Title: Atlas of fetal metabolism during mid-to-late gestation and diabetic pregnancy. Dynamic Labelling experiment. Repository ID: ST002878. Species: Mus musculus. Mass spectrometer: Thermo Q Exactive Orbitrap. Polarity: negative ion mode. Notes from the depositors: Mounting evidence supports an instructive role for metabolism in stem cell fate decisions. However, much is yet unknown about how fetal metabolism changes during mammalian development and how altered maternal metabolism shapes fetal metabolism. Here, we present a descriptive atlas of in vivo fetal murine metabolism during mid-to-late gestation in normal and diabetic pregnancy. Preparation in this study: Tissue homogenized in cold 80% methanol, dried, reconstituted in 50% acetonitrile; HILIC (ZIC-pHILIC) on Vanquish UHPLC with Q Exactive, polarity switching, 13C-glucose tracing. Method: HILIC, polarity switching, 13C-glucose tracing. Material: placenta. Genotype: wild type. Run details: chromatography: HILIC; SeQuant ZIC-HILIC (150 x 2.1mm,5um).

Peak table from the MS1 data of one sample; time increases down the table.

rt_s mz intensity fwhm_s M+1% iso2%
541 221.154 1.4e4 58 - -
541 612.020 1.3e4 14 - -
541 346.853 1.3e4 48 - -
541 146.986 1.1e4 48 - -
541 226.108 1.1e4 55 - -
541 260.129 9.6e3 31 - -
541 110.071 8.5e3 45 - -
545 203.103 7.4e4 14 - -
545 480.999 4.5e4 14 - -
545 340.876 1.9e4 54 - -
545 92.024 1.6e4 48 - -
545 122.034 1.5e4 45 - -
545 107.043 1.4e4 109 - -
545 175.061 1.4e4 48 - -
545 307.950 1.3e4 45 - -
545 253.905 1.1e4 42 - -
545 313.901 9.1e3 21 - -
548 258.991 1.3e5 18 - -
548 384.032 1.0e5 21 - -
548 536.067 9.8e4 18 - -
548 264.908 6.2e4 68 - -
548 304.900 4.9e4 52 - -
548 406.014 3.8e4 17 - -
548 370.871 3.6e4 52 - -
548 238.928 2.6e4 58 - -
548 282.084 2.5e4 14 - -
548 307.994 2.4e4 75 - -
548 320.874 2.0e4 79 - -
548 96.987 1.1e4 41 - -
552 281.004 6.0e4 17 - -
552 180.521 3.9e4 17 - -
552 378.980 2.5e4 17 - -
552 220.917 2.1e4 72 - -
552 436.843 2.0e4 48 - -
552 150.041 2.0e4 14 - -
552 347.987 1.6e4 65 - -
552 452.817 1.6e4 41 - -
552 166.046 1.5e4 51 - -
552 366.843 1.1e4 38 - -
552 327.984 9.2e3 35 - -
556 175.024 4.6e4 17 - -
556 212.954 2.4e4 14 - -
556 138.979 2.2e4 14 - -
556 386.846 2.1e4 68 - -
556 160.961 1.9e4 14 - -
556 263.041 1.5e4 38 - -
556 125.899 1.3e4 41 - -
559 209.029 5.8e4 28 - -
559 140.985 1.4e4 14 - -
559 273.882 8.3e3 14 - -
562 346.055 1.1e5 21 13 -
562 323.028 1.1e5 17 - -
562 571.933 1.1e5 17 - -
562 424.976 8.6e4 21 - -
562 647.927 6.4e4 17 - -
562 625.946 6.2e4 13 - -
562 669.910 5.3e4 13 - -
562 593.914 5.3e4 17 - -
562 543.943 4.7e4 17 - -
562 446.958 4.0e4 17 - -
562 565.924 3.8e4 17 - -
562 158.924 3.5e4 17 - -
562 349.053 3.1e4 24 - -
562 406.003 2.8e4 13 - -
562 691.892 2.6e4 17 - -
562 511.003 2.4e4 13 - -
562 359.988 2.1e4 13 - -
562 307.150 2.1e4 14 - -
562 587.907 1.9e4 13 - -
562 609.888 1.5e4 13 - -
562 561.906 1.4e4 13 - -
562 286.911 1.4e4 24 - -
562 118.997 1.4e4 14 - -
562 132.867 1.0e4 21 - -
566 128.034 1.1e5 24 - -
566 190.035 7.4e4 14 - -
566 308.978 3.9e4 14 - -
566 317.098 3.4e4 14 - -
566 211.000 3.2e4 20 - -
566 468.939 2.6e4 13 - -
566 135.049 1.3e4 28 - -
566 545.171 1.2e4 17 - -
566 233.923 1.1e4 35 - -
566 178.902 8.1e3 31 - -
569 687.195 2.9e4 24 - -
569 288.083 2.0e4 17 - -
569 261.072 1.7e4 14 - -
569 73.914 1.5e4 17 - -
569 587.181 1.2e4 14 - -
569 209.090 1.0e4 17 - -
569 105.054 8.4e3 35 - -
569 116.078 8.0e3 31 - -
573 244.905 8.8e4 61 - -
573 274.140 6.7e4 17 - -
573 310.877 6.7e4 55 - -
573 312.913 3.5e4 45 - -
573 416.841 2.7e4 48 - -
573 166.060 2.0e4 68 - -
573 826.072 1.8e4 17 - -
573 991.488 1.8e4 20 - -
573 150.961 1.7e4 14 - -
573 246.897 1.6e4 27 - -
573 286.890 1.5e4 42 - -
573 991.889 1.5e4 24 - -
573 293.898 1.4e4 45 - -
573 567.152 1.3e4 17 - -
573 180.925 1.1e4 27 - -
573 254.918 9.5e3 14 - -
576 742.066 1.2e5 17 26 -
576 294.903 8.7e4 48 - -
576 334.895 8.6e4 45 - -
576 309.506 8.2e4 14 - -
576 400.867 5.3e4 41 - -
576 350.869 4.8e4 52 - -
576 338.065 4.5e4 17 - -
576 312.010 4.3e4 48 - -
576 277.924 3.4e4 52 - -
576 237.931 2.6e4 52 - -
576 620.018 2.3e4 14 - -
576 216.933 2.2e4 17 - -
576 144.974 2.1e4 52 - -
576 174.953 2.1e4 48 - -
576 417.974 1.7e4 38 - -
576 256.926 1.7e4 14 - -
576 134.972 1.5e4 48 - -
576 272.018 1.4e4 35 - -
576 246.056 1.3e4 24 - -
576 220.935 1.2e4 38 - -
576 393.955 1.1e4 38 - -
576 483.945 1.1e4 24 - -
576 767.244 9.6e3 21 - -
579 232.924 7.2e4 52 - -
579 173.956 3.3e4 48 - -
579 228.948 3.3e4 17 - -
579 155.946 2.2e4 48 - -
579 156.943 1.5e4 42 - -
579 343.895 1.4e4 38 - -
583 206.966 6.1e4 20 - -
583 209.976 2.4e4 17 - -
586 285.072 1.3e5 14 - -
586 236.022 1.2e5 14 - -
586 288.949 9.7e4 14 - -
586 210.971 6.9e4 24 - -
586 204.998 5.6e4 17 - -
586 216.918 4.8e4 27 - -
586 313.003 3.0e4 20 - -
586 270.938 2.9e4 17 - -
586 134.893 2.8e4 44 - -
586 125.023 9.8e3 44 - -
590 191.018 1.3e5 20 12 -
590 226.941 1.1e5 10 - -
590 165.039 9.7e4 23 - -
590 351.056 8.7e4 13 - -
590 138.969 8.5e4 17 - -
590 797.040 6.6e4 17 35 -
590 98.963 6.1e4 20 - -
590 140.070 5.8e4 27 - -
590 282.952 5.0e4 13 - -
590 851.045 4.7e4 13 - -
590 308.047 4.6e4 20 - -
590 829.061 4.5e4 13 - -
590 96.955 4.5e4 17 - -
590 105.018 4.3e4 24 - -
590 873.028 4.0e4 13 - -
590 610.055 3.3e4 13 - -
590 116.981 3.1e4 17 - -
590 158.081 3.0e4 17 - -
590 665.066 2.2e4 13 - -
590 291.083 2.0e4 13 - -
590 224.082 1.2e4 672 - -
593 306.075 1.2e5 17 - -
593 775.057 1.2e5 17 34 -
593 649.098 9.1e4 13 - -
593 671.080 7.2e4 13 - -
593 296.063 6.9e4 13 - -
593 333.028 6.5e4 13 - -
593 699.070 5.9e4 13 - -
593 326.042 5.0e4 20 - -
593 693.063 4.7e4 17 - -
593 819.021 4.0e4 20 - -
593 318.093 3.8e4 20 - -
593 334.025 3.5e4 13 - -
593 398.015 3.2e4 13 - -
593 96.961 2.8e4 20 - -
593 348.024 2.3e4 17 - -
593 791.030 2.2e4 13 - -
593 314.018 1.8e4 13 - -
593 343.066 1.6e4 17 - -
593 96.991 1.3e4 646 - -
593 172.991 9.8e3 89 - -
596 827.265 1.0e5 20 43 -
596 319.565 8.5e4 13 - -
596 97.958 5.0e4 20 - -
596 139.039 3.1e4 13 - -
596 243.061 2.7e4 10 - -
596 132.029 2.7e4 20 - -
596 895.008 2.3e4 13 - -
596 254.990 1.9e4 13 - -
596 215.055 1.9e4 27 - -
596 834.994 1.7e4 13 - -
